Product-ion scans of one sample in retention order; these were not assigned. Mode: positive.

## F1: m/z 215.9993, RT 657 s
51.0611 = 3%,
59.9873 = 4%,
72.9958 = 4%,
87.9771 = 100%,
173.9882 = 57%

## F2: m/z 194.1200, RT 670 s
58.0656 = 20%,
71.9875 = 5%,
96.9408 = 5%,
135.0440 = 56%,
194.1171 = 100%

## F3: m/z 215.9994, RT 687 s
87.9388 = 3%,
87.9771 = 100%,
122.9892 = 3%,
136.1052 = 3%,
173.9886 = 43%

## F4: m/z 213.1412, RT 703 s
83.8732 = 6%,
93.9486 = 6%,
129.0480 = 21%,
145.0428 = 29%,
195.1309 = 11%,
197.1102 = 8%,
213.1419 = 100%

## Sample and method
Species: Mus musculus
Instrument: Q Exactive
Preparation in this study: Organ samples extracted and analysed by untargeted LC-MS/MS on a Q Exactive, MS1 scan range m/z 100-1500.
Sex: female
Project: ABX 3D Mouse Plates 22-28
Tags: 3DMouse
